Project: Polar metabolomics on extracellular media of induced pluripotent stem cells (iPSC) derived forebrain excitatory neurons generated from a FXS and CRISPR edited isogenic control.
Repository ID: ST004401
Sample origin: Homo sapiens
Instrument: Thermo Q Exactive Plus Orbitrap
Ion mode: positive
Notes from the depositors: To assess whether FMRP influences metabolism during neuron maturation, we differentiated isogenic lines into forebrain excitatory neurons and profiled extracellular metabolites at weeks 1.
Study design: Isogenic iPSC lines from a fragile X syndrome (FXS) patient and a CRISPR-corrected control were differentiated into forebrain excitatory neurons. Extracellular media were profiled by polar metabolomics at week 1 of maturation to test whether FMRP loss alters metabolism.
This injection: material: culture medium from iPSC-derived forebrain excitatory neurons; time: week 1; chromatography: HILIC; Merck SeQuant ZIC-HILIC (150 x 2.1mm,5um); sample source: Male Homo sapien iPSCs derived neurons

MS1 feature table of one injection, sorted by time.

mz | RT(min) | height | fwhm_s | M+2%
193.108 | 5.30 | 7.9e4 | 22 | -
170.092 | 5.30 | 7.6e4 | 22 | -
162.103 | 5.30 | 7.0e4 | 12 | -
174.113 | 5.30 | 6.5e4 | 20 | -
178.097 | 5.30 | 6.4e4 | 20 | -
222.111 | 5.30 | 6.4e4 | 7 | -
206.117 | 5.30 | 5.8e4 | 17 | -
196.133 | 5.30 | 5.0e4 | 16 | -
169.108 | 5.30 | 5.0e4 | 10 | -
180.113 | 5.30 | 4.7e4 | 9 | -
160.076 | 5.30 | 4.7e4 | 16 | -
393.297 | 5.30 | 4.0e4 | 7 | -
163.098 | 5.33 | 2.1e5 | 23 | -
151.098 | 5.33 | 2.0e5 | 29 | -
109.076 | 5.33 | 1.8e5 | 36 | -
112.051 | 5.33 | 1.7e5 | 30 | -
149.082 | 5.33 | 1.7e5 | 27 | -
85.077 | 5.33 | 1.7e5 | 24 | -
154.097 | 5.33 | 1.7e5 | 26 | -
154.053 | 5.33 | 1.6e5 | 27 | -
178.086 | 5.33 | 1.5e5 | 29 | -
134.071 | 5.33 | 1.3e5 | 26 | -
128.082 | 5.33 | 1.3e5 | 26 | -
148.087 | 5.33 | 1.3e5 | 23 | -
210.112 | 5.33 | 1.2e5 | 22 | -
217.097 | 5.33 | 1.2e5 | 17 | -
143.082 | 5.33 | 1.1e5 | 23 | -
141.066 | 5.33 | 1.0e5 | 17 | -
175.002 | 5.33 | 9.6e4 | 14 | -
123.067 | 5.33 | 9.0e4 | 20 | -
150.066 | 5.33 | 7.6e4 | 17 | -
138.055 | 5.33 | 7.6e4 | 22 | -
141.051 | 5.33 | 7.5e4 | 17 | -
108.081 | 5.33 | 7.2e4 | 19 | -
89.071 | 5.33 | 6.6e4 | 16 | -
303.123 | 5.33 | 6.5e4 | 12 | -
284.197 | 5.33 | 6.4e4 | 19 | -
139.050 | 5.33 | 6.2e4 | 14 | -
84.056 | 5.33 | 6.1e4 | 14 | -
128.107 | 5.33 | 6.1e4 | 17 | -
113.091 | 5.33 | 5.8e4 | 14 | -
84.045 | 5.33 | 5.6e4 | 22 | -
182.092 | 5.33 | 5.4e4 | 14 | -
144.927 | 5.33 | 5.1e4 | 9 | -
177.077 | 5.33 | 4.7e4 | 13 | -
207.124 | 5.33 | 4.2e4 | 10 | -
244.118 | 5.35 | 2.0e5 | 19 | -
101.071 | 5.35 | 1.9e5 | 16 | -
125.082 | 5.35 | 1.6e5 | 29 | -
146.980 | 5.35 | 1.4e5 | 32 | -
241.154 | 5.35 | 1.4e5 | 27 | -
132.095 | 5.35 | 1.2e5 | 14 | -
212.084 | 5.35 | 1.2e5 | 9 | -
198.112 | 5.35 | 1.1e5 | 25 | -
110.060 | 5.35 | 1.1e5 | 23 | -
150.103 | 5.35 | 9.7e4 | 22 | -
137.059 | 5.35 | 7.1e4 | 22 | -
125.038 | 5.35 | 7.0e4 | 19 | -
151.087 | 5.35 | 6.7e4 | 17 | -
170.129 | 5.35 | 6.6e4 | 20 | -
135.067 | 5.35 | 6.5e4 | 17 | -
206.109 | 5.35 | 3.9e4 | 12 | -
115.123 | 5.37 | 1.4e5 | 29 | -
114.055 | 5.37 | 1.0e5 | 22 | -
127.050 | 5.37 | 8.3e4 | 24 | -
139.988 | 5.37 | 7.7e4 | 19 | -
240.142 | 5.37 | 7.7e4 | 20 | -
163.112 | 5.37 | 7.6e4 | 23 | -
150.128 | 5.37 | 5.9e4 | 9 | -
109.101 | 5.37 | 4.5e4 | 17 | -
108.056 | 5.37 | 4.3e4 | 13 | -
176.066 | 5.40 | 2.7e5 | 9 | -
146.081 | 5.40 | 1.1e5 | 27 | -
428.275 | 5.40 | 9.0e4 | 17 | -
514.312 | 5.40 | 8.7e4 | 13 | -
326.193 | 5.40 | 8.6e4 | 10 | -
252.102 | 5.40 | 8.2e4 | 7 | -
236.124 | 5.40 | 7.6e4 | 9 | -
186.033 | 5.40 | 7.2e4 | 13 | -
209.092 | 5.40 | 7.0e4 | 12 | -
234.185 | 5.40 | 6.9e4 | 20 | -
105.074 | 5.40 | 6.7e4 | 20 | -
113.082 | 5.40 | 6.2e4 | 19 | -
118.092 | 5.40 | 4.8e4 | 7 | -
146.060 | 5.40 | 4.2e4 | 10 | -
139.018 | 5.42 | 2.6e5 | 33 | -
174.076 | 5.42 | 2.5e5 | 16 | -
370.233 | 5.42 | 1.9e5 | 12 | -
84.081 | 5.42 | 1.8e5 | 26 | -
87.056 | 5.42 | 1.1e5 | 29 | -
234.149 | 5.42 | 1.1e5 | 13 | -
169.076 | 5.42 | 9.2e4 | 13 | -
107.967 | 5.42 | 8.3e4 | 7 | -
87.103 | 5.42 | 5.4e4 | 7 | -
230.139 | 5.42 | 5.3e4 | 17 | -
221.092 | 5.45 | 1.9e5 | 10 | -
129.139 | 5.45 | 1.7e5 | 19 | -
132.053 | 5.45 | 1.0e5 | 13 | -
132.110 | 5.45 | 9.6e4 | 9 | -
494.157 | 5.45 | 9.5e4 | 7 | -
130.050 | 5.45 | 7.9e4 | 16 | -
112.076 | 5.45 | 7.3e4 | 22 | -
299.163 | 5.45 | 6.4e4 | 9 | -
161.092 | 5.45 | 6.1e4 | 20 | -
209.129 | 5.45 | 5.1e4 | 9 | -
86.071 | 5.45 | 5.1e4 | 6 | -
134.081 | 5.45 | 4.9e4 | 9 | -
175.090 | 5.45 | 4.5e4 | 12 | -
472.176 | 5.47 | 3.7e5 | 9 | -
132.098 | 5.47 | 3.5e5 | 10 | -
132.106 | 5.47 | 3.4e5 | 9 | -
75.100 | 5.47 | 2.9e5 | 39 | -
224.092 | 5.47 | 2.4e5 | 16 | -
302.114 | 5.47 | 1.6e5 | 9 | -
172.097 | 5.47 | 1.3e5 | 32 | -
117.066 | 5.47 | 9.3e4 | 19 | -
132.150 | 5.47 | 6.9e4 | 9 | -
319.116 | 5.47 | 4.8e4 | 7 | -
327.206 | 5.49 | 2.9e5 | 10 | -
86.100 | 5.49 | 2.2e5 | 7 | -
521.169 | 5.49 | 1.9e5 | 9 | -
191.093 | 5.49 | 7.1e4 | 17 | -
353.207 | 5.49 | 5.4e4 | 22 | -
759.268 | 5.52 | 4.1e5 | 6 | -
753.250 | 5.52 | 3.6e5 | 6 | -
501.182 | 5.52 | 2.8e5 | 13 | -
710.274 | 5.52 | 2.2e5 | 7 | -
277.199 | 5.52 | 2.0e5 | 30 | -
203.082 | 5.52 | 1.6e5 | 9 | -
279.159 | 5.52 | 1.5e5 | 33 | -
216.067 | 5.52 | 1.3e5 | 4 | -
235.075 | 5.54 | 3.0e5 | 26 | -
76.076 | 5.54 | 1.9e5 | 32 | -
213.123 | 5.54 | 1.4e5 | 29 | -
168.149 | 5.54 | 1.1e5 | 22 | -
158.118 | 5.54 | 1.1e5 | 24 | -
100.040 | 5.54 | 8.6e4 | 24 | -
180.138 | 5.54 | 8.6e4 | 24 | -
177.114 | 5.54 | 7.3e4 | 27 | -
739.283 | 5.57 | 3.8e5 | 10 | -
342.169 | 5.57 | 2.3e5 | 13 | -
279.059 | 5.57 | 2.3e5 | 6 | -
536.122 | 5.57 | 1.1e5 | 6 | -
127.123 | 5.59 | 2.2e5 | 6 | -
107.061 | 5.59 | 2.1e5 | 24 | -
406.167 | 5.59 | 2.1e5 | 7 | -
98.060 | 5.59 | 2.0e5 | 30 | -
734.276 | 5.61 | 1.8e5 | 7 | -
157.133 | 5.61 | 1.6e5 | 14 | -
477.233 | 5.64 | 4.3e5 | 17 | -
312.195 | 5.64 | 2.6e5 | 11 | -
977.381 | 5.64 | 1.9e5 | 9 | -
129.102 | 5.64 | 1.7e5 | 13 | -
954.404 | 5.68 | 3.8e5 | 21 | -
242.098 | 5.68 | 3.4e5 | 20 | -
119.300 | 5.71 | 2.7e5 | 16 | -
607.238 | 5.71 | 2.6e5 | 11 | -
118.084 | 5.71 | 2.5e5 | 14 | -
237.318 | 5.71 | 2.1e5 | 17 | -
70.065 | 5.71 | 1.6e5 | 20 | -
132.115 | 5.73 | 2.7e5 | 21 | -
237.091 | 5.75 | 2.4e5 | 31 | -
106.087 | 5.78 | 2.3e5 | 25 | -
115.076 | 5.80 | 3.3e5 | 13 | -
221.095 | 5.83 | 4.1e5 | 18 | -
86.102 | 5.83 | 4.1e5 | 11 | -
86.106 | 5.83 | 4.0e5 | 8 | -
174.149 | 5.83 | 3.4e5 | 24 | -
70.074 | 5.83 | 2.3e5 | 11 | -
615.227 | 5.83 | 1.9e5 | 11 | -
92.037 | 5.85 | 4.4e5 | 60 | -
515.160 | 5.85 | 4.3e5 | 25 | -
239.060 | 5.85 | 4.2e5 | 13 | -
976.385 | 5.85 | 3.6e5 | 27 | -
86.071 | 5.85 | 3.2e5 | 13 | -
299.043 | 5.85 | 2.7e5 | 24 | -
86.088 | 5.85 | 2.6e5 | 10 | -
86.103 | 5.85 | 2.4e5 | 8 | -
239.228 | 5.87 | 2.9e5 | 10 | -
158.118 | 5.87 | 2.0e5 | 27 | -
174.128 | 5.87 | 1.6e5 | 30 | -
409.211 | 5.90 | 2.5e5 | 35 | -
132.152 | 5.90 | 2.4e5 | 11 | -
81.920 | 5.90 | 1.2e5 | 7 | -
132.088 | 5.92 | 4.0e5 | 7 | -
189.067 | 5.92 | 2.2e5 | 20 | -
88.022 | 5.92 | 2.1e5 | 30 | -
342.169 | 5.92 | 1.9e5 | 14 | -
142.065 | 5.92 | 1.8e5 | 14 | -
370.233 | 5.94 | 1.9e5 | 11 | -
514.312 | 5.94 | 1.4e5 | 14 | -
87.027 | 5.97 | 4.5e5 | 16 | -
182.085 | 5.97 | 3.3e5 | 13 | -
206.094 | 5.97 | 3.1e5 | 13 | -
160.076 | 5.97 | 2.2e5 | 11 | -
678.290 | 5.97 | 2.1e5 | 13 | -
327.206 | 5.97 | 2.1e5 | 11 | -
235.075 | 5.97 | 2.0e5 | 23 | -
170.096 | 5.97 | 1.1e5 | 39 | -
222.116 | 5.99 | 3.1e5 | 24 | -
